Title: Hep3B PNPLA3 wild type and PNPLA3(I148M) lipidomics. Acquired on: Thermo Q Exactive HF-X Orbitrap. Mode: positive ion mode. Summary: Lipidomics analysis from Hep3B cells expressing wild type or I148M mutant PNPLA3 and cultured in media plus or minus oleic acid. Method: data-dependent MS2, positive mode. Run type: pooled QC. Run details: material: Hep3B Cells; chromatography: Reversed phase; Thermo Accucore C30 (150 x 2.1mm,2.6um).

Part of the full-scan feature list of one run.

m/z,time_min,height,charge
302.789,19.78,1.1e6,-
1422.021,19.78,5.4e5,-
846.302,19.78,5.3e5,-
1751.503,19.78,1.9e6,1
927.740,19.78,1.3e6,1
1828.540,19.78,8.4e5,-
1461.050,19.78,6.8e5,-
1801.522,19.78,6.3e5,-
230.692,19.78,5.9e5,-
1677.481,19.79,2.7e6,1
1725.487,19.79,2.5e6,1
1703.494,19.79,1.6e6,1
1777.519,19.79,1.0e6,1
806.722,19.79,9.3e5,-
904.661,19.80,1.4e6,-
978.846,19.80,1.1e6,-
905.679,19.80,8.2e5,-
651.534,19.80,8.1e5,-
339.289,19.80,7.3e5,-
901.725,19.81,1.1e6,1
868.686,19.81,6.5e5,-
1701.487,19.82,2.8e6,1
903.821,19.82,1.9e6,-
880.346,19.82,1.8e6,-
865.289,19.82,1.8e6,-
598.490,19.82,1.6e6,-
888.978,19.82,1.3e6,-
866.279,19.82,1.2e6,-
881.363,19.82,1.1e6,-
914.816,19.82,9.0e5,-
889.969,19.82,7.8e5,-
1499.064,19.82,6.4e5,-
1462.055,19.82,5.1e5,-
597.487,19.82,2.4e6,-
1729.507,19.82,8.9e5,-
1471.037,19.82,6.7e5,-
853.720,19.83,1.1e6,1
1052.859,19.83,4.5e5,-
1250.135,19.84,1.1e6,1
915.822,19.84,4.7e5,-
1267.159,19.85,6.1e5,-
760.583,19.85,5.6e5,-
967.881,19.85,3.9e5,-
872.669,19.87,8.4e5,-
723.600,19.87,6.3e5,-
800.681,19.87,2.8e5,-
1497.049,19.87,2.5e5,-
645.628,19.88,4.2e5,-
857.749,19.88,3.5e5,-
657.592,19.88,3.3e5,-
666.657,19.89,2.9e5,-
929.836,19.89,9.7e5,1
940.830,19.89,8.4e5,1
775.710,19.89,3.4e5,-
611.502,19.89,3.2e5,-
877.724,19.90,2.1e6,1
913.801,19.90,2.0e6,-
914.776,19.90,1.5e6,1
893.699,19.90,8.1e5,-
838.779,19.90,3.7e5,-
855.742,19.91,2.0e6,-
628.537,19.91,9.9e5,-
736.542,19.91,2.4e5,-
859.757,19.92,2.7e6,-
904.742,19.92,1.2e6,-
920.824,19.92,3.1e5,-
1730.517,19.92,3.0e5,-
919.713,19.93,6.5e5,-
752.711,19.93,5.8e5,-
1794.484,19.93,4.7e5,-
883.764,19.93,4.6e5,-
1449.050,19.93,2.4e6,-
1423.035,19.93,2.2e6,1
1451.058,19.93,1.2e6,-
856.746,19.93,1.2e6,-
1406.009,19.93,1.1e6,-
1478.077,19.93,9.2e5,-
1795.483,19.93,8.6e5,1
726.698,19.93,6.4e5,-
955.851,19.93,6.1e5,-
1830.554,19.94,1.4e6,1
1432.023,19.94,1.1e6,1
703.624,19.94,7.5e5,-
907.721,19.94,6.4e5,-
865.723,19.94,5.4e5,-
986.816,19.94,5.4e5,1
1004.868,19.95,2.6e6,-
1805.545,19.95,1.3e6,-
1690.495,19.95,6.6e5,-
953.756,19.96,2.7e6,1
990.847,19.96,1.8e6,1
949.715,19.96,1.4e6,-
969.729,19.96,1.3e6,1
948.267,19.96,6.0e5,-
1879.567,19.96,2.2e6,1
1407.014,19.96,1.5e6,-
302.794,19.96,1.0e6,-
237.195,19.96,9.6e5,-
815.781,19.96,9.0e5,-
941.315,19.97,2.7e6,-
590.522,19.97,2.5e6,1
1829.548,19.97,2.2e6,-
949.917,19.97,2.0e6,-
1804.538,19.97,1.8e6,-
1005.870,19.97,1.8e6,1
1739.505,19.97,1.8e6,1
942.302,19.97,1.1e6,-
959.428,19.97,1.1e6,-
1460.047,19.97,9.3e5,-
237.447,19.97,7.4e5,-
237.453,19.97,6.7e5,-
1664.474,19.97,6.4e5,-
731.685,19.97,6.4e5,-
384.325,19.97,5.5e5,-
1853.551,19.98,2.3e6,1
932.038,19.98,2.2e6,-
984.877,19.98,1.3e6,-
841.842,19.98,1.2e6,-
1689.486,19.98,1.2e6,-
214.571,19.98,1.2e6,-
1779.531,19.98,1.1e6,1
1791.537,19.98,1.0e6,1
874.725,19.98,8.1e5,-
237.202,19.98,7.7e5,-
302.786,19.98,7.3e5,-
828.745,19.98,6.4e5,-
230.949,19.98,5.6e5,-
964.827,19.99,2.2e6,-
1827.537,19.99,1.7e6,1
1765.521,19.99,1.6e6,1
1713.489,19.99,1.3e6,1
943.714,19.99,1.1e6,1
230.698,19.99,6.9e5,-
230.943,19.99,6.6e5,-
666.600,19.99,6.5e5,-
1028.930,19.99,4.7e5,-
927.743,20.00,2.4e6,1
915.645,20.00,2.1e6,-
890.814,20.00,2.0e6,1
214.567,20.00,1.9e6,-
839.709,20.00,1.3e6,-
1652.478,20.00,9.8e5,-
853.439,20.00,8.7e5,-
230.692,20.00,7.5e5,-
815.495,20.00,6.8e5,-
1651.474,20.00,5.0e5,-
803.056,20.00,4.1e5,-
523.471,20.00,2.9e6,1
1458.038,20.00,2.1e6,-
1477.072,20.00,1.9e6,-
1777.520,20.00,1.3e6,1
827.754,20.00,1.2e6,-
868.190,20.00,8.9e5,-
1801.520,20.00,8.5e5,1
802.063,20.00,7.8e5,-
842.856,20.00,6.9e5,-
1625.457,20.00,6.3e5,1
816.512,20.00,4.8e5,-
879.742,20.01,2.9e6,1
537.487,20.01,2.7e6,1
888.980,20.01,1.4e6,-
904.662,20.01,1.3e6,-
813.692,20.01,1.1e6,-
905.679,20.01,9.3e5,-
889.968,20.01,8.0e5,-
224.189,20.01,4.2e5,-
901.724,20.02,1.0e6,1
1663.471,20.02,8.3e5,-
1690.490,20.02,8.0e5,1
1743.525,20.02,5.1e5,-
495.440,20.02,3.5e5,-
1459.042,20.03,2.1e6,-
1450.055,20.03,1.9e6,-
302.790,20.03,9.6e5,-
703.625,20.03,9.3e5,-
840.712,20.03,9.3e5,-
1752.507,20.03,8.8e5,1
1448.037,20.03,6.5e5,-
812.754,20.03,6.0e5,-
628.537,20.03,5.9e5,-
988.830,20.03,5.9e5,1
1461.047,20.03,4.1e5,-
1501.078,20.03,4.0e5,-
878.728,20.04,8.4e5,-
851.708,20.04,7.4e5,-
313.273,20.05,3.0e5,-
865.725,20.06,9.9e5,1
914.813,20.07,2.6e6,1
891.740,20.07,6.5e5,1
587.502,20.07,2.0e6,1
775.710,20.07,4.6e5,-
683.656,20.07,2.5e5,-
565.566,20.07,2.4e5,-
748.682,20.08,2.5e5,-
1869.503,20.09,5.2e5,1
758.713,20.09,4.6e5,-
1447.034,20.09,4.3e5,-
663.452,20.09,3.2e5,-
1029.931,20.09,2.9e5,-
794.720,20.09,2.7e5,-
211.133,20.09,2.2e5,-
993.864,20.10,7.1e5,-
699.602,20.10,4.3e5,-
246.101,20.10,2.9e5,-
730.681,20.11,8.6e5,-
1793.546,20.11,4.1e5,-
679.565,20.11,2.6e6,1
884.769,20.11,2.0e6,-
971.745,20.11,6.0e5,-
338.341,20.11,3.8e5,-
591.532,20.11,3.8e5,-
955.771,20.12,1.2e6,1
945.729,20.13,1.8e6,1
369.351,20.13,5.5e5,-
966.846,20.14,2.7e6,1
653.548,20.14,2.5e6,1
918.625,20.14,1.6e6,-
935.100,20.14,1.5e6,-
231.195,20.14,1.1e6,-
965.832,20.14,1.1e6,-
231.202,20.14,1.1e6,-
686.626,20.14,1.1e6,-
231.446,20.14,7.7e5,-
925.334,20.14,6.2e5,-
959.433,20.15,2.5e6,-
940.829,20.15,2.2e6,1
1883.596,20.15,1.1e6,1
1052.864,20.15,9.2e5,1
992.861,20.15,9.0e5,-
925.002,20.15,8.3e5,-
961.469,20.15,7.6e5,-
237.700,20.15,6.1e5,-
224.948,20.15,5.1e5,-
907.722,20.16,2.7e6,1
891.959,20.16,2.6e6,-
903.740,20.16,2.4e6,1
942.315,20.16,2.2e6,-
983.873,20.16,2.1e6,-
1006.878,20.16,1.9e6,1
943.302,20.16,1.5e6,-
899.871,20.16,1.5e6,-
960.450,20.16,1.5e6,-
919.714,20.16,9.5e5,1
892.947,20.16,9.0e5,-
1835.584,20.16,8.7e5,-
1794.554,20.16,6.9e5,-
237.706,20.16,5.1e5,-
1779.536,20.17,2.8e6,1
899.684,20.17,2.2e6,-
224.698,20.17,6.8e5,-
224.692,20.17,6.7e5,-
1026.846,20.18,2.8e6,-
682.653,20.18,1.5e6,-
855.739,20.18,1.3e6,-
1754.522,20.18,7.8e5,-
1703.503,20.19,1.4e6,1
1028.854,20.19,9.1e5,-
931.850,20.20,2.3e6,-
917.834,20.21,1.7e6,-
843.577,20.21,1.4e6,-
836.819,20.21,1.2e6,-
569.540,20.21,1.6e6,-
1634.520,20.22,1.6e6,1
218.698,20.22,1.5e6,-
218.692,20.22,1.5e6,-
212.188,20.22,1.4e6,-
906.839,20.22,1.3e6,-
212.439,20.22,1.2e6,-
880.742,20.23,2.4e6,-
854.726,20.23,2.1e6,-
1735.552,20.23,1.9e6,-
869.259,20.23,1.6e6,-
858.067,20.23,1.6e6,-
212.194,20.23,1.3e6,-
571.493,20.23,8.2e5,-
302.795,20.24,2.1e6,-
849.238,20.25,1.0e6,-
831.742,20.25,2.8e6,1
1657.500,20.25,2.3e6,-
884.422,20.25,1.7e6,-
853.786,20.25,1.7e6,-
218.943,20.25,1.2e6,-
205.685,20.25,9.8e5,-
212.444,20.26,1.1e6,-
553.268,20.26,9.8e5,-
545.745,20.26,8.8e5,-
816.896,20.27,2.4e6,-
830.706,20.27,2.2e6,-
828.712,20.27,1.8e6,-
937.804,20.27,1.6e6,-
865.802,20.27,1.5e6,-
218.948,20.27,1.2e6,-
205.690,20.27,9.9e5,-
579.551,20.27,9.9e5,-
580.528,20.29,1.4e6,-
214.570,20.30,2.5e6,-
827.709,20.30,2.0e6,-
683.610,20.30,1.1e6,-
933.789,20.30,1.1e6,-
893.947,20.31,2.5e6,-
790.211,20.31,1.4e6,-
803.346,20.31,1.1e6,-
909.763,20.32,2.7e6,-
651.533,20.32,1.7e6,1
225.196,20.32,1.1e6,-
225.447,20.32,6.8e5,-
214.567,20.32,2.7e6,-
875.866,20.32,1.9e6,-
1782.553,20.32,1.2e6,-
225.202,20.33,9.4e5,-
547.471,20.34,1.2e6,-
1808.573,20.35,1.1e6,-
1781.552,20.35,8.8e5,-
521.455,20.35,8.7e5,-
302.789,20.36,2.4e6,-
630.551,20.36,1.1e6,-
907.771,20.36,1.7e6,-
861.770,20.36,1.6e6,-
881.748,20.36,1.2e6,-
1667.506,20.36,1.1e6,-
984.880,20.38,1.8e6,-
1693.521,20.38,1.1e6,1
745.656,20.38,7.7e5,-
313.273,20.38,5.9e5,-
573.486,20.39,1.2e6,-
968.859,20.39,1.7e6,-
231.706,20.39,6.8e5,-
935.108,20.40,2.9e6,-
918.631,20.40,2.8e6,-
1836.601,20.40,2.3e6,1
931.772,20.40,2.0e6,1
936.126,20.40,1.9e6,-
919.622,20.40,1.9e6,-
982.880,20.40,1.7e6,-
927.711,20.40,1.4e6,-
1835.599,20.40,1.2e6,-
937.143,20.40,7.0e5,-
566.521,20.40,6.7e5,-
905.756,20.41,2.4e6,1
941.832,20.41,2.1e6,-
947.744,20.41,7.4e5,-
894.939,20.41,6.3e5,-
1809.583,20.42,2.6e6,1
1785.574,20.42,2.5e6,1
1026.844,20.42,2.0e6,1
990.848,20.42,1.4e6,1
834.754,20.42,1.2e6,-
969.863,20.42,6.5e5,-
908.744,20.43,2.7e6,-
900.905,20.43,2.1e6,-
942.843,20.43,2.0e6,1
565.516,20.43,1.5e6,-
921.729,20.43,9.1e5,-
665.653,20.43,4.9e5,-
580.536,20.43,6.1e5,-
599.502,20.44,7.1e5,-
893.756,20.45,2.6e6,1
631.565,20.45,2.0e6,1
1720.540,20.45,1.9e6,1
302.798,20.45,1.0e6,-
944.866,20.46,2.5e6,1
882.105,20.46,2.4e6,-
871.773,20.46,1.4e6,1
668.615,20.46,7.3e5,-
960.810,20.46,6.8e5,-
1534.349,20.46,6.6e5,-
723.601,20.46,5.5e5,-
897.602,20.46,2.4e6,-
681.581,20.46,1.0e6,-
944.819,20.46,1.0e6,-
883.095,20.46,8.9e5,-
898.622,20.46,8.5e5,-
222.202,20.46,6.5e5,-
384.325,20.46,4.8e5,-
863.886,20.48,2.3e6,-
369.351,20.48,2.0e6,1
688.602,20.48,1.8e6,1
1719.536,20.48,1.7e6,-
883.715,20.48,1.6e6,-
1821.585,20.48,8.4e5,1
222.196,20.48,7.5e5,-
215.943,20.48,7.2e5,-
845.758,20.49,1.6e6,1
683.607,20.49,1.2e6,-
863.247,20.49,8.8e5,-
959.801,20.49,8.7e5,-
872.267,20.49,8.6e5,2
215.698,20.49,8.4e5,-
958.873,20.49,7.7e5,-
1797.582,20.50,2.8e6,1
856.423,20.50,2.4e6,-
863.865,20.50,1.9e6,-
1030.870,20.50,1.3e6,-
871.247,20.50,2.5e6,-
215.692,20.50,1.0e6,-
857.414,20.50,9.1e5,-
884.717,20.50,7.1e5,-
214.565,20.51,2.2e6,-
606.552,20.51,2.0e6,-
837.679,20.51,1.4e6,-
